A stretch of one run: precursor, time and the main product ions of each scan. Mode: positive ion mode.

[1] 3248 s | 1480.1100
718.764(21.2)
719.860(22.9)
720.677(80.9)
734.610(74.8)
735.627(27.2)
736.903(6.1)
744.727(24.0)
745.727(47.2)
746.746(82.8)
747.593(6.7)
748.691(10.2)
758.807(7.0)
760.730(100.0)
761.703(12.1)
762.652(7.3)
774.816(12.5)
1112.690(6.5)
1421.290(12.0)

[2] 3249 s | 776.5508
184.024(15.7)
361.277(6.5)
364.252(27.3)
387.319(41.5)
388.267(13.0)
389.446(5.7)
390.280(100.0)
391.205(6.7)
413.296(15.3)
416.268(35.6)
635.606(16.6)
758.624(32.7)

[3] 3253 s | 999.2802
281.061(14.5)
283.049(9.4)
341.059(7.1)
355.146(13.7)
356.105(4.6)
357.129(8.1)
371.154(12.4)
373.054(5.3)
429.059(23.9)
430.173(13.5)
431.145(17.0)
445.211(5.4)
447.256(6.0)
503.199(14.3)
504.160(13.0)
505.141(17.6)
963.677(5.7)
965.190(100.0)

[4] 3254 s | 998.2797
281.061(14.4)
296.987(4.6)
340.953(9.1)
355.046(20.0)
371.160(7.9)
429.058(40.9)
445.164(13.6)
503.122(33.3)
961.475(4.4)
963.143(100.0)

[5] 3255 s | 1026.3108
249.070(4.5)
251.012(6.4)
267.064(9.1)
281.073(38.5)
325.189(8.1)
341.045(28.2)
355.112(50.5)
371.122(36.6)
429.140(100.0)
445.174(30.9)
503.140(83.6)
519.166(13.8)
741.226(4.6)
962.655(7.8)
963.269(26.3)

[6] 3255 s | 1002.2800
281.102(10.0)
282.026(8.1)
283.083(11.7)
355.070(8.1)
356.121(13.4)
357.107(11.5)
371.210(7.9)
429.153(20.9)
430.212(19.9)
431.319(24.8)
432.252(11.2)
447.240(11.7)
504.273(8.7)
505.138(19.0)
506.131(11.4)
507.311(14.2)
966.024(12.6)
967.277(100.0)

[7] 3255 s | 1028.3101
267.108(18.0)
281.054(26.3)
282.102(26.4)
341.027(54.4)
343.104(33.2)
355.159(66.1)
356.132(31.0)
371.081(58.7)
373.213(32.8)
429.062(100.0)
430.209(60.3)
431.192(52.1)
447.140(38.5)
503.198(43.3)
504.184(25.9)
505.116(87.2)
963.811(27.5)
965.445(91.0)

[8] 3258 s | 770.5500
184.051(14.8)
627.632(8.6)
628.702(16.4)
629.614(100.0)

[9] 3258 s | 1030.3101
283.124(54.3)
341.143(22.7)
342.836(25.7)
355.182(44.8)
356.154(31.3)
357.185(25.1)
371.257(22.5)
373.138(31.9)
429.176(52.7)
430.269(59.8)
431.201(100.0)
504.446(47.2)
505.234(77.3)
506.284(24.2)
507.226(49.1)
595.397(27.6)
966.692(40.4)
967.495(49.4)

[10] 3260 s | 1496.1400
734.619(57.4)
735.630(99.0)
736.615(54.2)
748.624(7.6)
749.710(17.0)
750.683(9.2)
760.637(64.7)
761.625(100.0)
762.636(58.9)
774.762(7.2)
775.669(16.5)
776.632(10.2)
918.703(6.3)
919.775(4.2)
944.725(6.5)
1437.174(11.3)

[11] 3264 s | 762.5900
184.015(100.0)
185.002(24.9)
186.005(10.5)

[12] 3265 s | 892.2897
281.060(16.2)
341.026(10.5)
355.107(100.0)
371.170(32.6)
429.183(34.2)
445.175(22.3)
503.065(33.6)
519.159(6.1)
577.101(15.8)
593.286(6.3)
707.689(14.9)
740.475(4.5)
815.172(43.9)
829.207(18.2)
833.626(9.8)
873.812(4.3)
874.826(6.1)

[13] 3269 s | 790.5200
120.965(14.9)
164.007(42.3)
184.072(40.5)
185.076(4.2)
341.303(5.5)
605.546(5.4)
627.531(18.9)
649.513(100.0)
747.490(29.1)
790.531(12.2)

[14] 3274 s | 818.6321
184.023(9.6)
633.775(11.4)
677.657(27.5)
760.646(100.0)

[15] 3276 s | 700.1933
207.010(6.5)
237.046(100.0)
311.073(15.9)
355.039(6.9)
364.271(10.3)
385.078(7.0)
429.094(4.5)
682.804(4.8)

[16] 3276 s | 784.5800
184.040(30.6)
600.604(14.3)
601.594(7.4)
723.604(9.4)
724.587(100.0)
725.546(46.8)

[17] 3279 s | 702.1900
207.016(9.8)
237.048(100.0)
238.009(42.1)
239.029(45.6)
311.103(11.5)
312.090(6.1)
313.106(11.1)
357.147(4.7)
387.129(7.5)
561.534(9.2)

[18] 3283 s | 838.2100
184.023(100.0)
185.038(20.0)
343.114(6.7)
356.145(6.3)
357.105(13.3)
371.134(10.1)
372.186(9.4)
373.137(16.7)
374.122(7.9)
431.216(14.3)
432.245(6.0)
446.179(7.8)
447.202(19.5)
448.151(9.8)
449.253(11.2)
652.675(34.3)
653.610(45.5)
756.622(8.7)

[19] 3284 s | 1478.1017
696.689(6.8)
717.663(8.8)
718.667(82.0)
719.297(7.5)
732.713(13.9)
734.741(58.6)
735.716(5.3)
736.720(4.2)
744.659(100.0)
745.590(7.4)
749.627(5.7)
758.894(5.9)
760.699(62.2)
762.868(5.0)
803.821(8.5)
901.821(4.2)
917.636(10.2)

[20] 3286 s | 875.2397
184.141(34.2)
292.213(85.0)
293.052(19.8)
506.439(17.6)
689.628(34.0)
690.691(48.7)
691.579(35.2)
692.616(49.7)
761.391(15.5)
814.562(40.3)
815.712(80.3)
816.638(41.7)
817.585(14.9)
832.646(19.6)
838.689(15.3)
841.635(17.2)
856.772(100.0)
857.812(90.1)

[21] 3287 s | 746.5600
184.001(14.8)
577.574(6.7)
603.611(8.3)
604.651(14.0)
605.596(100.0)
703.506(7.2)

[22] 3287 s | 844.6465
184.024(11.2)
588.119(4.2)
659.656(100.0)
703.609(59.0)
784.587(8.6)
785.522(11.0)
786.723(10.2)
826.725(26.2)

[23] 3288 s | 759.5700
184.033(100.0)
185.006(17.0)
504.253(4.5)
699.553(15.4)
700.564(25.4)

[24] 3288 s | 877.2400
300.050(86.9)
478.339(85.8)
479.419(66.8)
490.132(27.6)
504.344(89.4)
505.548(26.9)
506.312(48.9)
534.295(31.1)
560.322(83.4)
577.630(28.2)
624.615(22.5)
691.850(28.2)
731.809(24.0)
816.621(30.4)
817.856(62.7)
818.745(25.2)
858.766(44.0)
859.877(100.0)

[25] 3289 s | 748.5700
184.022(100.0)
364.242(90.4)
364.847(5.1)
385.253(43.3)
607.560(12.6)
650.582(8.1)
705.496(15.9)
730.519(17.5)

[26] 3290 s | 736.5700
184.072(100.0)
185.076(24.9)
186.077(11.1)

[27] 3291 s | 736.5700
184.035(100.0)
185.002(25.9)
186.020(10.7)

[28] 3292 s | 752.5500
363.259(28.8)
364.252(33.1)
365.254(11.9)
366.257(5.3)
388.272(9.2)
389.329(14.1)
390.268(98.6)
391.266(9.4)
392.252(6.2)
611.581(100.0)
734.612(23.9)

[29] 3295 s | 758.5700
184.022(100.0)
574.537(9.4)
575.547(4.3)
697.546(7.2)
698.514(79.2)
699.511(38.3)

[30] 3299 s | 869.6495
184.129(12.1)
685.598(100.0)
686.863(5.7)
687.690(8.1)
729.677(76.6)
772.765(7.7)
783.615(6.9)
785.723(6.1)
788.710(9.4)
807.786(6.3)
810.734(10.7)
811.704(39.9)
812.722(24.5)
825.816(6.9)
834.842(5.7)
851.852(7.8)
852.867(30.5)
853.854(9.3)

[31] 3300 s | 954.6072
346.122(25.0)
370.234(15.2)
372.082(16.8)
570.463(14.2)
578.523(15.1)
606.128(11.3)
612.755(10.9)
698.480(15.3)
744.434(11.2)
748.772(10.0)
803.533(11.1)
808.933(29.6)
824.805(9.6)
856.944(15.7)
898.720(14.2)
909.726(17.1)
922.897(9.6)
936.753(100.0)

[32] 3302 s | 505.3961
185.237(6.6)
221.067(5.8)
281.072(11.7)
283.127(15.9)
333.310(6.5)
343.197(9.0)
364.369(9.5)
401.142(8.5)
417.213(15.8)
429.359(6.1)
431.450(11.1)
445.433(23.5)
446.421(9.7)
447.299(38.5)
460.466(32.3)
463.445(6.0)
487.442(100.0)
488.404(25.6)

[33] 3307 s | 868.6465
564.259(4.7)
683.715(100.0)
770.641(4.1)
783.749(10.6)
808.770(5.9)
809.764(14.2)
810.710(68.8)
850.804(12.0)

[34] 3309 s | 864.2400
184.054(60.4)
185.075(10.6)
267.015(9.1)
355.074(27.7)
371.079(13.3)
372.126(12.3)
373.103(8.8)
429.151(14.9)
430.180(9.3)
431.184(8.2)
445.201(16.3)
679.620(8.0)
782.606(100.0)
804.574(10.7)
815.316(11.1)
829.334(8.2)
845.669(10.3)
846.812(10.7)

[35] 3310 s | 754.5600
146.981(51.9)
184.073(12.7)
266.282(8.3)
267.286(9.1)
364.258(14.4)
365.263(16.8)
366.264(8.0)
389.303(43.9)
390.306(100.0)
391.309(76.3)
549.482(20.8)
571.467(61.7)
695.441(19.0)
695.543(8.0)

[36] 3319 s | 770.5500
184.056(20.2)
627.677(6.4)
628.691(14.7)
629.616(100.0)
711.533(9.9)

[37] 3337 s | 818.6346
184.031(100.0)
550.490(11.9)
633.677(96.1)
675.799(4.7)
676.674(10.5)
677.659(59.2)
758.667(22.0)
759.634(33.0)
760.652(88.7)
774.640(12.4)
775.667(20.7)
800.790(21.3)
801.834(5.0)

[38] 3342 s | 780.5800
184.043(5.1)
389.388(21.0)
390.331(87.9)
391.327(100.0)
392.314(45.8)
393.293(5.1)
394.332(4.0)
639.648(13.0)
721.588(21.4)
761.651(6.9)
762.688(28.9)

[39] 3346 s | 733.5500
184.002(100.0)
185.001(10.2)
592.584(11.8)
715.596(4.1)

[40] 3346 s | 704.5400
95.085(5.4)
97.101(4.8)
135.116(4.5)
184.072(100.0)
185.076(8.2)
266.283(8.4)
267.286(10.2)
313.272(9.7)
314.276(13.9)
315.278(7.5)
339.288(39.3)
340.291(65.6)
341.294(43.5)
364.259(6.4)
365.263(10.5)
366.265(4.8)

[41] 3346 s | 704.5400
184.062(11.4)
339.338(15.2)
340.337(28.8)
341.342(19.5)
364.308(67.0)
365.294(100.0)
366.309(59.2)
390.316(11.6)
391.316(21.5)
392.336(16.8)
686.649(44.6)

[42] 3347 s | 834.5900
184.001(45.8)
649.566(15.6)
650.553(14.0)
651.543(16.4)
773.658(11.7)
774.601(100.0)
775.571(99.5)
776.599(19.9)
816.629(5.7)

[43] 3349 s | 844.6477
184.087(12.9)
659.630(100.0)
682.793(7.0)
703.680(14.8)
785.416(15.7)
786.664(56.1)
826.732(20.2)
827.724(4.0)

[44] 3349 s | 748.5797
184.028(100.0)
364.255(28.9)
385.297(10.7)
730.697(5.8)

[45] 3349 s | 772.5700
146.981(4.0)
164.007(7.0)
184.072(100.0)
185.076(10.6)
186.076(4.6)
631.490(7.0)
729.478(12.6)

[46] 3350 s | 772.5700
184.022(14.3)
603.619(4.2)
629.660(8.9)
630.674(13.8)
631.617(100.0)
712.578(4.6)
713.527(8.4)
729.567(6.8)

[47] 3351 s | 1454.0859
718.672(20.7)
719.719(34.9)
720.764(100.0)
722.282(13.6)
729.831(10.4)
732.879(9.3)
733.730(23.9)
734.726(81.4)
735.758(29.4)
736.643(15.7)
748.720(27.1)
749.703(24.6)
752.604(23.8)
756.692(14.9)
804.609(9.0)
875.876(7.3)
931.774(11.3)
1395.117(16.7)

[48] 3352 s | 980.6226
281.047(14.5)
370.210(100.0)
371.116(16.5)
374.164(16.2)
429.154(32.9)
608.607(12.8)
678.654(18.0)
713.255(16.2)
761.287(12.6)
787.041(25.4)
832.938(13.2)
877.803(12.3)
893.421(14.8)
905.329(16.8)
921.055(13.7)
922.202(31.1)
962.442(72.9)
963.091(71.9)

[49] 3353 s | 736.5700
184.072(100.0)
185.076(24.7)
186.077(10.1)

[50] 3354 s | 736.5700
183.986(100.0)
184.998(27.5)
185.975(11.1)

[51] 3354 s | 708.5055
184.072(13.5)
495.263(60.3)
551.325(100.0)
607.388(64.7)
663.450(15.7)

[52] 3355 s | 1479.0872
123.066(6.0)
124.999(6.6)
169.915(6.2)
184.072(100.0)
191.225(6.0)
207.959(5.9)
358.989(6.1)
439.183(6.9)
551.314(10.2)
946.742(7.3)
1108.427(8.3)
1131.292(6.3)
1188.623(5.9)
1243.940(8.7)
1297.151(27.1)
1360.131(6.1)
1375.443(7.0)
1474.917(7.2)

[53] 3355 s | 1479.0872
706.728(19.5)
718.796(39.1)
719.788(61.9)
720.687(64.8)
732.798(21.6)
733.936(25.7)
734.722(52.9)
735.678(31.3)
746.573(100.0)
748.803(53.3)
756.658(49.5)
760.732(59.2)
761.738(63.5)
762.718(42.8)
764.714(32.8)
917.823(25.8)
918.800(22.7)
1462.151(18.1)

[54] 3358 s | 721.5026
184.023(100.0)
185.101(22.3)
186.133(10.4)
552.554(11.8)
578.821(4.3)
580.020(7.4)
580.682(22.1)
597.511(9.0)
661.475(4.4)
703.084(4.9)
704.687(5.3)

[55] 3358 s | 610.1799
149.044(17.3)
221.083(27.4)
239.093(14.3)
266.997(5.2)
281.050(15.5)
285.008(31.0)
299.060(19.8)
344.975(5.5)
355.068(100.0)
400.983(12.0)
415.035(9.4)
418.993(6.5)

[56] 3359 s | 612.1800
149.044(14.6)
221.083(25.5)
222.083(7.0)
223.080(10.0)
239.093(12.8)
281.050(10.0)
283.047(6.7)
285.008(12.0)
287.005(8.9)
299.060(12.6)
301.057(9.7)
355.068(66.1)
356.069(42.5)
357.066(100.0)
402.980(8.6)
417.033(12.8)
420.991(5.4)
491.050(5.6)

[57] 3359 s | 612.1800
221.070(6.0)
281.056(6.1)
283.055(5.0)
355.133(77.1)
356.096(65.4)
357.051(100.0)
357.777(6.1)
371.097(4.0)
373.116(6.1)
579.155(9.3)
595.188(4.7)

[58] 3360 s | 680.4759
341.359(11.4)
365.342(6.8)
367.383(5.6)
441.304(19.7)
535.634(8.0)
537.620(8.4)
538.515(7.7)
539.641(44.7)
561.647(23.7)
583.518(30.4)
599.631(6.8)
606.447(6.1)
617.655(33.8)
624.428(23.9)
634.663(8.6)
635.548(28.1)
662.534(100.0)
663.582(59.0)

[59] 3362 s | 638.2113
281.090(10.2)
283.355(33.4)
284.292(9.4)
305.300(22.3)
311.344(32.6)
355.149(30.6)
371.206(7.2)
429.183(42.3)
519.117(95.0)
574.586(8.3)
575.610(21.2)
581.292(100.0)
582.371(40.9)
592.815(20.9)
593.553(10.7)
619.725(36.5)
620.997(75.1)
628.994(8.7)

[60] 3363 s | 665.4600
439.197(4.1)
440.203(13.0)
441.206(14.0)
495.263(12.9)
496.266(66.8)
497.269(100.0)
552.328(30.0)
553.331(69.0)
609.394(16.0)

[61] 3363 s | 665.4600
552.432(6.5)
553.407(13.2)
608.599(27.2)
609.466(100.0)
610.148(5.6)

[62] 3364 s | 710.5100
292.298(14.0)
440.205(6.2)
495.263(13.5)
496.267(61.6)
497.270(68.1)
551.325(8.7)
552.329(56.6)
553.332(100.0)
608.391(17.6)
609.394(55.0)
665.456(11.5)

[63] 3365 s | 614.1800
149.044(22.6)
151.041(12.9)
221.083(23.9)
222.084(12.5)
223.080(22.7)
239.094(12.5)
241.090(12.6)
283.047(14.4)
285.008(15.1)
287.005(32.5)
301.057(20.3)
355.068(20.5)
356.068(26.7)
357.066(100.0)
358.066(48.8)
359.063(59.7)
404.978(11.1)
419.030(10.3)

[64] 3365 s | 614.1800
223.012(5.0)
283.101(5.2)
355.065(19.4)
356.091(25.9)
357.073(100.0)
358.049(50.4)
359.079(69.1)
373.099(5.8)
375.066(4.3)
581.106(11.5)
597.316(4.9)

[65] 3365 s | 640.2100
255.274(17.9)
283.275(24.5)
284.333(10.1)
285.330(8.5)
289.312(20.0)
309.284(12.5)
311.303(48.2)
339.324(8.3)
355.251(18.6)
400.459(10.8)
419.502(9.1)
431.333(10.7)
504.207(17.2)
521.166(50.8)
577.713(16.5)
583.306(12.1)
622.007(42.1)
622.958(100.0)

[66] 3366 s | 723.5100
184.077(6.3)
185.093(4.7)
599.577(100.0)
608.526(4.5)
625.642(17.1)
663.755(8.8)
664.522(54.0)
677.951(4.3)
680.635(5.0)
705.711(10.4)
706.688(7.0)

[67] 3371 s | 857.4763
194.933(100.0)
672.511(8.8)
797.661(14.7)
798.581(24.2)
839.774(7.8)

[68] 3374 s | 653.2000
169.108(12.0)
171.139(18.9)
175.168(15.8)
199.250(17.6)
213.177(14.8)
215.174(13.4)
295.318(15.2)
341.425(100.0)
344.381(12.9)
351.365(15.7)
367.417(29.1)
481.031(11.6)
579.854(15.0)
607.696(12.0)
608.544(20.1)
634.819(27.2)
635.631(46.2)
636.536(14.6)

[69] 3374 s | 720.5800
184.018(100.0)
184.970(31.5)
186.031(15.5)
480.486(5.6)
579.648(18.0)

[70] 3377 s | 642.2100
195.086(8.4)
269.277(6.8)
283.315(9.6)
308.339(6.6)
313.332(6.6)
355.336(100.0)
356.430(22.2)
371.200(9.3)
384.364(8.9)
385.196(8.7)
387.441(6.6)
543.157(6.5)
561.497(8.5)
578.562(6.8)
579.661(9.1)
597.502(8.7)
623.698(13.4)
624.777(38.6)

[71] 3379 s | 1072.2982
266.985(4.7)
281.043(9.2)
341.025(14.7)
355.109(27.0)
356.014(14.7)
371.086(7.6)
372.102(5.1)
429.090(20.1)
430.091(11.4)
503.182(12.4)
504.152(8.6)
1022.103(5.4)
1038.177(100.0)

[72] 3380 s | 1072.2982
250.848(4.8)
267.003(5.4)
281.080(16.4)
324.998(7.6)
340.963(10.8)
355.025(56.0)
371.106(10.0)
429.085(38.7)
445.179(10.2)
503.074(25.7)
577.239(8.5)
1021.361(5.9)
1035.615(7.3)
1037.156(100.0)

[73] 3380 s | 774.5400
184.017(20.6)
390.283(4.2)
414.277(6.9)
633.580(16.5)
651.567(8.0)
731.539(100.0)

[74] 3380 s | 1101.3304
281.022(33.7)
325.060(14.6)
341.004(21.0)
342.126(14.1)
355.075(100.0)
356.114(41.5)
357.085(37.8)
371.016(22.2)
429.093(39.5)
430.121(25.0)
431.116(30.0)
445.229(19.6)
503.134(29.4)
504.207(19.6)
505.145(20.7)
579.185(19.5)
1038.688(15.4)
1039.409(55.1)

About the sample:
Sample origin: Mus musculus
Mass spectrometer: LTQ Orbitrap Velos
Study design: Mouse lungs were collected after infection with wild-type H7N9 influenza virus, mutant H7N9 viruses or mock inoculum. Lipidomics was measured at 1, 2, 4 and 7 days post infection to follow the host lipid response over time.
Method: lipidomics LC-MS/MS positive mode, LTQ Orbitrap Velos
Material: lung
Time: 1 days
Title: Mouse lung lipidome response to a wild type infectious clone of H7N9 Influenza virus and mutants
